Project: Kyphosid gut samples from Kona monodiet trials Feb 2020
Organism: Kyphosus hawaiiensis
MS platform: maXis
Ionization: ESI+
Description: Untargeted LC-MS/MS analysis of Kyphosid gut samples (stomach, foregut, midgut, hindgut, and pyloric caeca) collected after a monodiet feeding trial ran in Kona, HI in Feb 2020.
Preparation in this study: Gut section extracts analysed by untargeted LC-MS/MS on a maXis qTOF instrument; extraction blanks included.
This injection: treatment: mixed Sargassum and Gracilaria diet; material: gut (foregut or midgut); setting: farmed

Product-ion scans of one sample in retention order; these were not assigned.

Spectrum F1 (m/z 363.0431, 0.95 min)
mz,intensity
84.0431,6
97.0269,15
113.0215,7
135.0307,6
139.0233,7
141.0181,23
143.0206,8
152.0572,100
155.0199,10
156.0201,6
157.0342,6
159.0279,8
161.0298,6
171.0160,9
173.0313,6
179.0213,7
191.0146,5
197.0303,6
199.0136,7
213.0243,6
217.0209,6
259.0325,9

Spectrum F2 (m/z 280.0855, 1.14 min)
mz,intensity
86.0962,4
110.0350,4
130.0850,3
133.0306,9
135.0293,10
136.0626,4
136.9272,4
150.0580,6
152.0566,100
153.0415,11
168.0694,5
186.0778,10
234.0793,6

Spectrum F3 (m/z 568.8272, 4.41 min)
mz,intensity
86.0956,67
120.0808,40
136.0754,16
158.0936,7
171.1140,30
175.1193,25
181.0983,13
185.1678,7
199.1081,14
199.1814,100
200.1395,17
200.1839,11
215.1174,9
227.1764,56
228.1341,7
228.1787,12
229.1555,17
237.1242,9
284.1993,11
299.1085,11
318.1812,15
378.1791,10

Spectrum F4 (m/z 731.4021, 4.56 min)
mz,intensity
86.0960,6
120.0815,7
157.0969,4
166.0846,5
185.0927,9
187.1446,20
201.1281,6
215.1406,17
227.1765,4
263.1400,100
264.1428,15
297.1570,4
301.1565,3
315.1660,4
328.2224,4
350.1746,17
356.2188,4
376.2235,4
383.2296,4
397.2425,6
415.2540,3
711.3972,3

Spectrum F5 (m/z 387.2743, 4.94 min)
mz,intensity
178.1194,24
205.1322,100
206.1344,7
385.2578,5

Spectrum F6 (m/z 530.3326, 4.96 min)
mz,intensity
100.1116,2
129.1037,1
137.0596,6
144.1014,2
203.1784,1
231.1768,1
232.1763,1
236.1484,3
237.1556,1
249.1844,1
277.1811,3
278.1840,1
512.3228,23
513.3253,8
514.3287,2
530.3336,100

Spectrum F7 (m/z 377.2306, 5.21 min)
mz,intensity
359.2183,14
377.2302,100

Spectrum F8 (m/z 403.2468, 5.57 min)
mz,intensity
385.2359,22
403.2467,100

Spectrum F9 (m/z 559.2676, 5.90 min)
mz,intensity
142.9388,20
144.9366,1
160.9495,2
245.0456,2
401.3371,1
538.3804,2
539.3812,1
557.2518,1
557.3362,1
559.2675,100

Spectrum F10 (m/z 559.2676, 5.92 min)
mz,intensity
142.9389,22
144.9330,2
160.9491,1
184.0747,1
245.0517,2
401.3416,1
538.3726,1
539.3806,1
559.2672,100

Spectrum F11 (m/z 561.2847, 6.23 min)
mz,intensity
142.9384,14
144.9369,1
160.9512,1
559.2654,1
561.2830,100

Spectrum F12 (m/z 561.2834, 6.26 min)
mz,intensity
142.9385,15
144.9348,1
160.9498,1
561.2839,100

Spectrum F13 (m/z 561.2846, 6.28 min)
mz,intensity
142.9388,17
144.9348,1
559.2643,1
561.2834,100

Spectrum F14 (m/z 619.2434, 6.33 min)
mz,intensity
289.9451,4
329.9623,4
331.9527,10
351.9605,5
353.9530,5
373.9665,5
393.9707,21
395.9658,6
413.9754,14
415.9744,13
455.9881,18
457.9852,7
475.9963,16
477.9914,39
540.0071,100
541.0089,7
558.0169,34
559.0253,4
561.2833,58
562.2891,16
563.2847,4
619.2413,6

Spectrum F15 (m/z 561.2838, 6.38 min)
mz,intensity
142.9391,38
160.9488,2
439.3168,2
441.3329,3
559.2703,55
561.2833,100

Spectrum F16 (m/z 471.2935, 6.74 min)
mz,intensity
104.1052,6
128.9561,9
144.1021,6
200.9582,7
236.1487,14
313.2754,10
471.2925,100

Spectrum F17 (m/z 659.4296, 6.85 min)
mz,intensity
599.2582,10
600.2484,3
657.4189,4
659.4289,100

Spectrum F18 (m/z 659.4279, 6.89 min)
mz,intensity
200.9534,5
327.1940,3
485.2292,5
659.4273,100

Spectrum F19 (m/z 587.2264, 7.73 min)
mz,intensity
198.9756,8
200.9503,7
317.2075,3
437.2026,12
457.2450,4
482.2136,7
483.2162,12
484.2268,6
485.2337,7
501.2370,3
511.2077,17
512.2144,7
513.2260,6
527.2096,14
528.2137,9
529.2495,14
530.2586,4
543.2380,11
544.2455,5
545.2527,9
546.2589,4
587.2275,100

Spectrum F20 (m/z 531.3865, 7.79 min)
mz,intensity
198.9749,8
347.2003,2
437.2098,12
438.2152,2
473.3024,7
529.2546,3
531.3870,100

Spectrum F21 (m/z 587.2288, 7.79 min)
mz,intensity
482.2093,5
483.2163,19
484.2262,8
485.2284,7
511.2162,9
512.2249,7
513.2305,9
527.2045,8
529.2191,6
543.2374,12
545.2566,7
587.2286,100

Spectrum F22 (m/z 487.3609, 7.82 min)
mz,intensity
98.9842,3
155.0139,2
195.0051,2
305.1556,2
313.2744,20
314.2800,5
445.2648,3
487.3617,100

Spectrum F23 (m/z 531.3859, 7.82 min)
mz,intensity
198.9744,5
200.9476,2
437.2039,7
473.3024,5
529.2512,3
531.3867,100

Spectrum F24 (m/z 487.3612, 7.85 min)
mz,intensity
98.9835,6
173.0204,4
313.2738,23
314.2848,3
487.3603,100

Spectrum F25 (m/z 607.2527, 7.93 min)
mz,intensity
200.9533,13
457.2416,14
483.2220,15
485.2332,14
487.2098,9
488.2191,15
490.2348,9
501.2312,17
511.2125,25
515.2437,9
529.2211,26
532.2105,39
533.2185,12
534.2259,17
561.2488,23
562.2524,12
563.2659,16
587.2336,19
588.2369,12
589.2451,9
605.2397,100
607.2557,67

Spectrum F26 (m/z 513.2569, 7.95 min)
mz,intensity
104.1065,6
124.9376,3
184.0729,6
198.9747,100
199.9774,3
216.9848,4
257.0217,2
421.2108,98
422.2155,18
423.2150,2
510.3935,6
513.2568,34

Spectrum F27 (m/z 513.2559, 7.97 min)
mz,intensity
104.1050,6
124.9384,3
184.0723,5
198.9753,80
199.9751,5
216.9859,4
232.9556,3
257.0197,3
421.2092,100
422.2111,18
510.3875,7
513.2579,26

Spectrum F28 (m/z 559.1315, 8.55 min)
mz,intensity
184.8889,3
198.9734,4
301.2129,5
486.4328,4
557.2864,3
559.1304,100

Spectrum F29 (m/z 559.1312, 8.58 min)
mz,intensity
123.1227,4
184.8890,8
198.9735,8
486.4301,6
557.2836,7
559.1320,100

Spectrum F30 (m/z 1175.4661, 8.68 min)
mz,intensity
587.2296,62
588.2318,26
589.2450,100
590.2477,37
591.2514,8

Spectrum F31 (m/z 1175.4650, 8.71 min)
mz,intensity
587.2289,100
588.2322,40
589.2443,74
590.2485,27
591.2549,6

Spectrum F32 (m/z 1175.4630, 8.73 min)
mz,intensity
587.2294,82
588.2314,34
589.2438,100
590.2479,35
591.2509,8

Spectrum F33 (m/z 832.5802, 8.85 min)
mz,intensity
146.9814,15
184.0739,100
185.0767,7
341.3015,2
627.5351,7
628.5417,2
649.5166,34
650.5175,14
773.5076,21
774.5130,10
832.5839,26

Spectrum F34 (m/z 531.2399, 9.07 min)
mz,intensity
176.9931,1
184.8895,4
195.0024,2
284.2610,1
341.3040,3
365.1121,1
443.2213,1
444.2294,2
445.2356,1
447.2148,1
456.2271,1
457.2368,2
458.2466,5
459.2507,4
488.2218,1
503.2508,1
507.2751,2
517.2252,1
529.2279,5
529.3985,1
531.2396,100

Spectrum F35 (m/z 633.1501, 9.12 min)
mz,intensity
145.0505,2
184.8894,2
329.2412,2
357.0698,3
633.1492,100

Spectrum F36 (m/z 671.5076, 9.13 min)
mz,intensity
184.0723,10
671.5090,100

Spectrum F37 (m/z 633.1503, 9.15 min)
mz,intensity
127.0390,1
264.2695,2
356.0705,2
357.0701,2
573.1890,2
633.1516,100

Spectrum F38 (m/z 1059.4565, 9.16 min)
mz,intensity
529.2225,90
530.2272,28
531.2382,100
532.2424,33
533.2469,7

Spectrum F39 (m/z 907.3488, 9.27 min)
mz,intensity
184.0738,7
283.0187,13
649.5079,1
905.6467,2
907.3492,100

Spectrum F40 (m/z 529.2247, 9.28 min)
mz,intensity
184.8903,2
429.2110,1
441.2091,3
442.2146,4
443.2205,3
444.2332,2
455.2245,1
456.2308,12
457.2371,8
458.2474,7
459.2470,3
460.2584,1
468.1941,1
483.2235,1
484.2259,1
485.2410,2
486.2076,1
501.2272,3
502.2272,1
503.2392,1
511.2182,1
529.2242,100

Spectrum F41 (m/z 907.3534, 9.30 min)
mz,intensity
184.0730,30
283.0213,37
627.5393,4
649.5125,5
907.3467,100

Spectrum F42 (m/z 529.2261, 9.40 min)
mz,intensity
90.9759,2
158.9661,3
184.8901,5
190.8999,2
341.3076,2
365.1074,2
441.2074,6
442.2113,2
443.2260,2
456.2283,13
457.2325,9
458.2431,8
459.2506,5
460.2594,2
483.2246,2
485.2307,2
501.2339,2
527.3926,2
529.2238,100

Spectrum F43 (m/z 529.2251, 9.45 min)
mz,intensity
90.9751,3
184.8892,10
190.9036,8
341.2994,3
365.1127,3
441.2192,3
442.2130,4
444.2303,3
456.2311,9
457.2364,13
458.2485,8
501.2262,3
516.2182,4
527.3607,3
529.2231,100

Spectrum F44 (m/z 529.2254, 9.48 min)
mz,intensity
90.9763,3
158.9659,3
184.8882,10
190.9011,4
208.9117,3
360.3218,3
365.1112,4
441.2198,3
442.2124,5
443.2226,3
456.2296,12
457.2363,3
458.2438,9
459.2612,7
529.2238,100

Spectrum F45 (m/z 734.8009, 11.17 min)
mz,intensity
90.9766,7
158.9635,21
184.0744,12
200.9520,3
216.9226,2
226.9520,100
227.9586,3
294.9389,4
362.9267,9
430.9109,6
673.5003,2
691.5113,2

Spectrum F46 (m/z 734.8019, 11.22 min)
mz,intensity
90.9768,10
158.9646,31
184.0748,12
226.9519,100
227.9562,6
294.9388,5
362.9251,13
430.9117,4
691.5066,3
731.5807,10
732.5763,7

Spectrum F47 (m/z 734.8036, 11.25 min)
mz,intensity
90.9758,13
158.9649,29
159.9675,2
184.0757,12
185.0781,2
200.9544,3
226.9529,100
227.9572,3
294.9413,4
362.9268,15
430.9140,4
475.3388,6
731.5790,16
732.5872,11

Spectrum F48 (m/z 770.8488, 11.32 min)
mz,intensity
90.9776,4
158.9650,21
200.9531,2
226.9520,100
227.9538,5
294.9382,10
298.0234,2
362.9256,25
430.9147,15
498.9014,2

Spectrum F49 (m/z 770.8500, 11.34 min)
mz,intensity
90.9759,5
158.9639,16
200.9526,2
226.9523,100
227.9567,4
294.9383,5
298.0314,2
362.9281,22
363.9263,2
430.9153,12

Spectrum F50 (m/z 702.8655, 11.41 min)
mz,intensity
90.9764,7
158.9649,25
226.9527,100
227.9552,5
294.9387,4
362.9263,13
430.9158,5

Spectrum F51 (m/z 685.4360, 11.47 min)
mz,intensity
226.9531,1
685.4357,100

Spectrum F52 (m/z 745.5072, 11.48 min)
mz,intensity
83.0600,100
84.0624,9
90.9770,5
158.9645,10
200.9523,53
216.9202,5
226.9522,41
270.9788,10
336.9297,24
430.9098,5
551.3327,4
685.4383,7
686.4484,6
743.5855,5

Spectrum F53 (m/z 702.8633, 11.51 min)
mz,intensity
90.9761,6
158.9642,24
226.9523,100
227.9575,3
228.9606,3
294.9406,5
362.9268,12
430.9152,5

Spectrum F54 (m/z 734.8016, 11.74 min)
mz,intensity
90.9766,4
158.9646,26
184.0728,6
226.9521,100
227.9543,5
294.9395,9
362.9271,19
430.9146,9
498.9016,3
673.5026,3
691.5087,5
732.5798,3

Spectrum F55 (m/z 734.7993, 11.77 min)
mz,intensity
90.9759,10
158.9642,28
184.0754,8
226.9527,100
227.9570,2
294.9391,4
362.9278,16
430.9128,6
498.9006,2
673.4948,3
731.5699,3
732.5836,4

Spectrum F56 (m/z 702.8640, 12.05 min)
mz,intensity
90.9765,5
158.9647,24
226.9523,100
227.9555,3
294.9396,4
362.9270,15
430.9151,6

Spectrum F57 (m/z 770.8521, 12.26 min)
mz,intensity
90.9763,5
158.9651,16
226.9527,100
227.9561,3
294.9411,6
362.9278,20
430.9160,13
498.9010,3

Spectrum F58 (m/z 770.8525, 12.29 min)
mz,intensity
90.9758,5
158.9645,15
226.9526,100
227.9577,3
294.9404,7
362.9282,24
430.9144,14
498.8994,3

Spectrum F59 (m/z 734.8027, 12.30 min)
mz,intensity
90.9761,8
135.0050,2
158.9642,33
184.0745,9
200.9524,3
226.9530,100
227.9560,3
294.9407,6
362.9276,17
430.9185,10
670.6184,8
671.6205,2
673.4971,3
691.5144,3

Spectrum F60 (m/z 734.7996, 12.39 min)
mz,intensity
90.9756,7
158.9647,23
184.0736,17
200.9546,3
226.9513,100
294.9395,4
362.9269,12
430.9158,4
670.6070,3
691.5192,2
